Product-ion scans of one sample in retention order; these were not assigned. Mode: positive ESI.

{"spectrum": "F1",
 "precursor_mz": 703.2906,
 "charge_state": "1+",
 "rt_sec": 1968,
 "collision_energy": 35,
 "mz": [204.928, 283.104, 355.134, 361.447, 402.067, 409.213, 444.990, 456.427, 463.034, 467.482, 481.143, 498.672, 505.557, 523.272, 531.764, 541.330, 542.514, 545.064, 557.267, 570.542, 583.464, 590.755, 604.223, 610.586, 612.997, 634.113, 649.331, 658.110, 667.131, 673.073, 675.708, 678.928, 681.292, 682.631, 685.038, 685.773],
 "intensity": [631, 107, 47, 54, 56, 166, 83, 48, 359, 101, 51, 89, 119, 125, 76, 69, 88, 125, 148, 44, 62, 42, 134, 95, 184, 46, 94, 74, 222, 41, 176, 94, 51, 146, 999, 222]}

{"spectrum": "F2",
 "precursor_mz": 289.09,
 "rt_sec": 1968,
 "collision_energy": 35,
 "mz": [126.983, 144.985, 150.901, 169.140, 175.177, 179.149, 199.048, 201.126, 211.224, 219.249, 223.078, 228.990, 235.177, 241.040, 241.981, 243.045, 244.883, 252.818, 256.895, 258.315, 259.255, 271.081, 272.201, 280.012],
 "intensity": [330, 54, 41, 139, 57, 43, 155, 50, 121, 65, 174, 65, 131, 71, 62, 156, 45, 289, 43, 143, 87, 999, 82, 216]}

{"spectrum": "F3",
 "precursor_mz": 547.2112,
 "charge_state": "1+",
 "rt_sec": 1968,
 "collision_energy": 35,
 "mz": [188.117, 205.076, 261.285, 278.801, 325.143, 330.726, 338.395, 343.254, 349.110, 355.032, 367.201, 383.988, 385.398, 403.255, 417.761, 427.298, 439.125, 449.400, 450.545, 451.449, 457.383, 469.391, 485.393, 487.031, 488.473, 502.527, 503.405, 506.184, 511.035, 518.312, 519.461, 526.303, 529.349, 530.264, 534.601, 535.287],
 "intensity": [244, 999, 56, 66, 105, 50, 75, 76, 89, 109, 444, 109, 179, 119, 113, 49, 194, 62, 92, 56, 157, 237, 81, 85, 107, 195, 84, 88, 264, 63, 211, 348, 751, 218, 73, 105]}

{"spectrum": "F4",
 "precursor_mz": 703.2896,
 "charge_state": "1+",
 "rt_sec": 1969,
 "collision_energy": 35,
 "mz": [205.049, 234.927, 283.216, 292.162, 318.996, 409.348, 426.940, 445.228, 462.939, 481.315, 484.505, 501.406, 504.519, 523.305, 527.594, 528.566, 541.211, 557.068, 557.783, 577.630, 587.183, 622.327, 630.952, 643.207, 648.541, 659.064, 663.681, 667.409, 672.835, 674.359, 682.973, 684.450, 685.278, 686.435, 687.206, 691.016],
 "intensity": [927, 170, 179, 63, 101, 60, 153, 166, 324, 71, 85, 154, 57, 255, 61, 50, 64, 169, 67, 237, 81, 470, 72, 56, 143, 96, 160, 308, 200, 81, 57, 124, 999, 145, 87, 166]}

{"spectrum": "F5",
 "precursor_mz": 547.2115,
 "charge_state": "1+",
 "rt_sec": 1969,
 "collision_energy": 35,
 "mz": [187.914, 205.088, 323.083, 360.975, 363.335, 366.019, 366.976, 384.655, 415.391, 439.031, 444.953, 451.227, 457.007, 472.171, 478.250, 504.261, 511.359, 517.372, 519.294, 520.405, 528.556, 529.446, 537.872],
 "intensity": [80, 999, 49, 41, 61, 42, 168, 144, 85, 245, 62, 102, 276, 66, 70, 97, 110, 64, 41, 124, 129, 679, 189]}

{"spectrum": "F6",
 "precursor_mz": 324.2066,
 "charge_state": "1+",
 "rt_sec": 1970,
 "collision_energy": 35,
 "mz": [162.056, 268.172, 306.169],
 "intensity": [133, 999, 69]}

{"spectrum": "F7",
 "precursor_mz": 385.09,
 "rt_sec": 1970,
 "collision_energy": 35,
 "mz": [205.035, 258.922, 265.104, 277.057, 294.931, 296.190, 325.021, 337.175, 339.302, 348.950, 366.240, 367.062, 367.923],
 "intensity": [75, 144, 79, 328, 869, 42, 501, 50, 87, 360, 160, 999, 67]}

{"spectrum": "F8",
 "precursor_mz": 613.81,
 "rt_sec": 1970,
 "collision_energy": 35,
 "mz": [369.115, 384.084, 386.118, 403.473, 414.715, 417.425, 433.032, 433.863, 443.821, 473.294, 477.018, 482.296, 484.150, 487.107, 488.373, 508.682, 533.493, 569.435, 571.433, 577.368, 593.487, 594.516, 595.455, 596.268, 597.364, 601.565, 604.221],
 "intensity": [67, 132, 44, 47, 109, 45, 105, 87, 137, 71, 69, 40, 106, 48, 122, 56, 56, 131, 125, 174, 96, 141, 999, 482, 49, 186, 185]}

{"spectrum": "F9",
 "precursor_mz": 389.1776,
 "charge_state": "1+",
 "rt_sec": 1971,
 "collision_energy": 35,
 "mz": [227.080, 299.348, 371.317],
 "intensity": [999, 49, 140]}

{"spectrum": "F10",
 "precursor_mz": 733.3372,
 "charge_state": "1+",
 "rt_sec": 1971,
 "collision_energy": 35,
 "mz": [270.836, 276.922, 313.100, 330.965, 349.210, 366.990, 433.163, 445.330, 492.324, 493.269, 510.965, 524.440, 526.099, 529.091, 553.227, 566.508, 569.695, 571.372, 577.026, 582.783, 600.264, 604.195, 623.201, 642.999, 649.509, 660.325, 666.175, 688.690, 694.941, 696.606, 697.347, 704.813, 705.935, 710.992, 714.473, 715.434],
 "intensity": [70, 132, 159, 219, 513, 999, 170, 99, 76, 210, 170, 165, 99, 926, 154, 70, 150, 120, 99, 155, 339, 154, 99, 70, 224, 72, 125, 84, 149, 79, 140, 92, 354, 409, 277, 743]}

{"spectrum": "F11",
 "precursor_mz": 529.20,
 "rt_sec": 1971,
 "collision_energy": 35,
 "mz": [186.912, 204.993, 229.191, 230.063, 247.081, 254.186, 301.362, 312.851, 331.332, 349.294, 367.186, 409.322, 439.350, 445.222, 457.354, 493.278, 511.301, 512.360],
 "intensity": [216, 40, 161, 44, 124, 57, 66, 143, 412, 272, 999, 56, 95, 67, 93, 263, 657, 67]}

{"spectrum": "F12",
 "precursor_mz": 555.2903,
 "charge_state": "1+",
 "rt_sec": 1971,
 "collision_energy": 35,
 "mz": [186.130, 188.043, 189.180, 205.003, 206.138, 286.028, 312.073, 317.923, 347.261, 376.079, 395.285, 409.457, 423.723, 431.326, 440.515, 441.258, 459.358, 466.175, 471.491, 472.579, 483.899, 494.431, 496.861, 520.286, 530.632, 538.217, 539.485, 546.990],
 "intensity": [45, 311, 285, 788, 614, 84, 48, 113, 41, 226, 75, 157, 241, 59, 63, 49, 46, 66, 45, 78, 132, 61, 230, 235, 80, 999, 56, 131]}

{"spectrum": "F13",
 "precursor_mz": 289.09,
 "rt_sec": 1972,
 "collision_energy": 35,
 "mz": [85.030, 126.989, 143.943, 144.947, 162.929, 167.144, 169.202, 200.138, 208.104, 211.045, 217.156, 224.805, 230.959, 243.178, 247.054, 253.145, 268.071, 271.053, 280.150],
 "intensity": [40, 577, 171, 83, 108, 46, 77, 126, 42, 60, 135, 69, 78, 65, 173, 409, 64, 999, 170]}

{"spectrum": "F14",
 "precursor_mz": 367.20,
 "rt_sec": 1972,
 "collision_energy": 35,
 "mz": [143.908, 187.096, 204.934, 217.135, 229.150, 230.011, 247.063, 254.240, 271.155, 276.050, 276.933, 296.005, 306.993, 313.147, 314.314, 331.174, 332.219, 349.078, 350.255, 357.795],
 "intensity": [41, 171, 831, 65, 532, 142, 983, 45, 168, 119, 58, 113, 64, 108, 64, 425, 47, 999, 296, 63]}

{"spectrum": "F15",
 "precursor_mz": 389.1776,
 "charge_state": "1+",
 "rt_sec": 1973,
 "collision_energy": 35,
 "mz": [227.082, 228.153, 269.122, 371.158],
 "intensity": [999, 83, 66, 103]}

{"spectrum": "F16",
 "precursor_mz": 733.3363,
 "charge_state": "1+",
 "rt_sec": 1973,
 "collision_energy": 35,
 "mz": [266.191, 331.094, 349.054, 366.985, 475.215, 510.599, 511.285, 528.885, 552.346, 570.178, 571.352, 587.462, 642.438, 643.531, 661.346, 673.542, 676.403, 691.782, 697.016, 713.380, 714.552, 715.253, 720.116],
 "intensity": [42, 218, 72, 324, 117, 48, 96, 999, 124, 45, 145, 96, 78, 80, 55, 216, 205, 111, 480, 162, 462, 133, 63]}

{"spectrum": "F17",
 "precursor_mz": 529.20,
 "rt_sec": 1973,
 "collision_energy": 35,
 "mz": [183.219, 205.076, 229.087, 247.003, 258.059, 271.270, 313.214, 314.083, 331.144, 348.015, 349.229, 367.244, 410.842, 493.337, 510.747, 511.431, 512.451, 520.969],
 "intensity": [46, 48, 220, 291, 59, 70, 132, 49, 142, 44, 153, 999, 41, 248, 159, 438, 71, 64]}

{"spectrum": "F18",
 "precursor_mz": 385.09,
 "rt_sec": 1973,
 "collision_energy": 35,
 "mz": [204.913, 223.126, 234.743, 259.027, 276.992, 294.955, 325.053, 337.184, 339.166, 348.932, 366.662, 367.291, 376.274],
 "intensity": [105, 48, 55, 169, 498, 999, 812, 70, 75, 514, 818, 819, 104]}

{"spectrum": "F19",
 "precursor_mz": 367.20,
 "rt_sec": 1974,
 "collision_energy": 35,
 "mz": [187.076, 187.906, 204.977, 216.922, 229.171, 230.092, 247.104, 271.134, 276.084, 277.045, 296.148, 297.931, 313.288, 331.154, 349.171, 350.256],
 "intensity": [300, 68, 732, 101, 284, 81, 451, 294, 97, 57, 66, 82, 68, 339, 999, 164]}

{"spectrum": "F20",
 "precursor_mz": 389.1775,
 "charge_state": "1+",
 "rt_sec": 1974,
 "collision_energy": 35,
 "mz": [227.124, 228.160, 299.251, 371.198],
 "intensity": [999, 73, 98, 116]}

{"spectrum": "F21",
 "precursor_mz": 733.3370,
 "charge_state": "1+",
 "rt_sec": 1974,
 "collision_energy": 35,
 "mz": [205.157, 229.137, 271.140, 287.104, 288.146, 294.974, 312.927, 331.251, 348.973, 367.019, 391.683, 433.773, 439.186, 477.128, 487.311, 489.313, 498.262, 499.152, 511.291, 528.905, 533.253, 553.142, 612.171, 626.226, 659.078, 672.691, 679.128, 696.572, 697.442, 700.632, 705.975, 714.398, 715.308, 716.385, 724.065, 725.894],
 "intensity": [94, 59, 178, 62, 46, 109, 57, 226, 506, 957, 48, 254, 60, 78, 76, 61, 84, 59, 277, 600, 125, 59, 119, 78, 318, 117, 171, 268, 493, 179, 122, 165, 999, 150, 432, 260]}

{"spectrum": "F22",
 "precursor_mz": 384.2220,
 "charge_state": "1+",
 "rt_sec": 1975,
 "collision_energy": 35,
 "mz": [187.025, 204.884, 366.744],
 "intensity": [94, 145, 999]}

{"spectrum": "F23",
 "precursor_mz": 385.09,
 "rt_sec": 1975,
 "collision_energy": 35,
 "mz": [258.997, 277.006, 294.890, 307.013, 325.075, 337.086, 348.989, 366.963, 376.008],
 "intensity": [116, 244, 651, 43, 471, 42, 380, 999, 64]}

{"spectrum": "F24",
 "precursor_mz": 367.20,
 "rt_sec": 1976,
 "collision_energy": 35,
 "mz": [143.999, 187.075, 205.078, 217.019, 229.152, 230.213, 247.030, 254.079, 258.220, 271.041, 276.240, 296.249, 298.156, 301.091, 313.104, 321.253, 331.170, 332.095, 349.167, 350.221, 357.998],
 "intensity": [45, 156, 380, 102, 464, 83, 782, 55, 54, 324, 305, 56, 53, 42, 159, 77, 360, 77, 999, 300, 89]}

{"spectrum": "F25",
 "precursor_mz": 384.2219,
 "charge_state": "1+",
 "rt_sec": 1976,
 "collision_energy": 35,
 "mz": [187.089, 204.761, 348.968, 366.824],
 "intensity": [44, 138, 84, 999]}

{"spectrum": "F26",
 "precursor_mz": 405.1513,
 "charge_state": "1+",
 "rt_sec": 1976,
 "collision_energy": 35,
 "mz": [205.073, 243.089, 278.900, 304.250, 323.344, 343.020, 369.128, 379.341, 385.061, 387.207],
 "intensity": [85, 88, 43, 64, 104, 47, 101, 557, 374, 999]}

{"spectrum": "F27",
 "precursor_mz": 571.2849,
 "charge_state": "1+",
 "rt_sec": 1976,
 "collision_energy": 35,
 "mz": [188.014, 188.907, 205.100, 205.965, 207.055, 259.274, 283.174, 309.087, 368.295, 392.011, 393.316, 411.276, 412.324, 423.325, 427.293, 458.431, 483.457, 484.577, 489.268, 511.253, 519.486, 524.735, 527.402, 554.161, 555.267, 556.320, 560.801, 561.913, 563.743],
 "intensity": [692, 329, 944, 962, 418, 63, 44, 51, 76, 205, 212, 192, 70, 67, 59, 41, 43, 61, 58, 45, 65, 72, 56, 68, 999, 250, 93, 164, 327]}

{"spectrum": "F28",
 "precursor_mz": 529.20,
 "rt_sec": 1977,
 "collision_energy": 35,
 "mz": [205.060, 230.190, 247.144, 313.022, 331.212, 337.177, 349.248, 366.660, 367.310, 475.045, 493.324, 504.706, 508.540, 511.374, 520.010],
 "intensity": [163, 49, 91, 64, 58, 42, 293, 115, 999, 55, 183, 83, 61, 387, 91]}

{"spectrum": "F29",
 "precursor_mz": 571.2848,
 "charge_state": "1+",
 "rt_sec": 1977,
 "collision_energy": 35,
 "mz": [188.129, 204.968, 553.301],
 "intensity": [408, 999, 42]}

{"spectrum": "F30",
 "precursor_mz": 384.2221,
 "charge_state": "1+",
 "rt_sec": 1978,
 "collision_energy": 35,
 "mz": [187.171, 204.810, 292.747, 339.101, 348.331, 366.322, 367.010, 374.663],
 "intensity": [45, 206, 66, 42, 71, 422, 999, 83]}

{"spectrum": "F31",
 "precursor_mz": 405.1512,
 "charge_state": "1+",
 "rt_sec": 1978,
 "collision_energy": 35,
 "mz": [188.132, 201.166, 204.915, 207.944, 218.922, 219.883, 256.272, 292.189, 298.847, 308.225, 336.744, 338.931, 344.246, 345.007, 348.363, 358.974, 376.177, 377.082, 378.131, 385.037, 387.125, 395.655, 396.370],
 "intensity": [45, 40, 313, 45, 131, 91, 66, 69, 50, 80, 63, 180, 54, 101, 68, 61, 154, 218, 64, 999, 575, 290, 151]}

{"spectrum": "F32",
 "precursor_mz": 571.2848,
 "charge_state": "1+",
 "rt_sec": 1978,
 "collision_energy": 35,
 "mz": [171.094, 188.118, 189.114, 190.170, 204.992, 206.041, 206.923, 277.121, 295.174, 366.439, 369.030, 388.339, 392.126, 393.195, 411.433, 412.440, 447.720, 453.174, 454.936, 491.798, 514.303, 517.256, 523.404, 537.383, 538.295, 542.739, 545.478, 547.301, 555.131, 556.575, 561.547, 564.267],
 "intensity": [51, 525, 312, 175, 999, 581, 319, 80, 51, 51, 113, 46, 219, 237, 117, 153, 72, 93, 97, 114, 48, 81, 109, 92, 43, 155, 99, 43, 955, 59, 59, 43]}

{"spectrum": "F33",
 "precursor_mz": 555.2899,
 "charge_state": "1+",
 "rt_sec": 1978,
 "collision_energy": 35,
 "mz": [189.166, 205.043, 206.093, 288.261, 304.274, 315.068, 351.844, 360.249, 376.285, 377.302, 394.306, 406.361, 409.199, 411.301, 413.151, 426.449, 430.001, 436.385, 466.125, 494.400, 501.472, 502.798, 508.390, 510.107, 510.886, 513.657, 520.405, 525.295, 528.255, 529.055, 533.101, 538.257, 539.241, 544.037, 546.607, 547.702],
 "intensity": [121, 999, 272, 53, 88, 71, 51, 44, 155, 44, 207, 111, 44, 55, 49, 51, 154, 52, 126, 95, 48, 118, 95, 47, 81, 120, 200, 58, 316, 178, 57, 959, 368, 133, 52, 89]}

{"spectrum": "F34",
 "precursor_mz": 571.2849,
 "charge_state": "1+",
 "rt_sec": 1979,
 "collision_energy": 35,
 "mz": [188.064, 205.074],
 "intensity": [355, 999]}

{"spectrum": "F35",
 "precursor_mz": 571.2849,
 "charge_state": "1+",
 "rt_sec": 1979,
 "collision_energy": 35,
 "mz": [188.116, 189.078, 190.022, 204.979, 205.998, 207.134, 392.255, 393.257, 411.273, 483.205, 546.019, 550.232, 555.432, 556.335],
 "intensity": [242, 203, 121, 999, 404, 221, 186, 45, 47, 53, 80, 61, 439, 43]}

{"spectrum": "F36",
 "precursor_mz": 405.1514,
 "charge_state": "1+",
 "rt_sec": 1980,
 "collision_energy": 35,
 "mz": [177.068, 205.024, 206.061, 209.124, 218.862, 226.198, 284.131, 299.015, 313.910, 346.287, 357.308, 384.457, 385.197, 387.245, 388.272],
 "intensity": [46, 140, 63, 57, 71, 45, 45, 62, 89, 71, 52, 172, 713, 999, 96]}

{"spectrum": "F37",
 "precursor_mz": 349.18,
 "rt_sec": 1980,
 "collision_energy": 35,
 "mz": [139.137, 144.962, 148.966, 151.183, 169.097, 187.082, 205.139, 220.154, 244.962, 252.156, 313.218, 316.725, 331.301, 332.264, 340.080],
 "intensity": [72, 43, 50, 80, 303, 999, 54, 90, 67, 62, 44, 78, 405, 100, 283]}

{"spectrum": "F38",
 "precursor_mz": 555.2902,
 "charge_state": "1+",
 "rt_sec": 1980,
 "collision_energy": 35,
 "mz": [205.219, 206.154, 406.140, 467.076, 468.438, 514.371, 519.907, 537.308, 538.189],
 "intensity": [999, 882, 156, 149, 127, 215, 217, 119, 107]}

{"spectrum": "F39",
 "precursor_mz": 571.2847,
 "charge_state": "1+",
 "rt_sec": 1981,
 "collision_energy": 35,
 "mz": [188.006, 205.067],
 "intensity": [352, 999]}

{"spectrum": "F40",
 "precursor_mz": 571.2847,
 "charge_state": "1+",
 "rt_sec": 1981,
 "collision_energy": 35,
 "mz": [188.051, 189.163, 204.997, 206.025, 554.396],
 "intensity": [333, 180, 999, 534, 50]}

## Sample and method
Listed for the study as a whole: food metagenome, blank sample
Mass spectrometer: LTQ-FT (Thermo Fisher Scientific)
Run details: food: Honey; organism: food metagenome
Study: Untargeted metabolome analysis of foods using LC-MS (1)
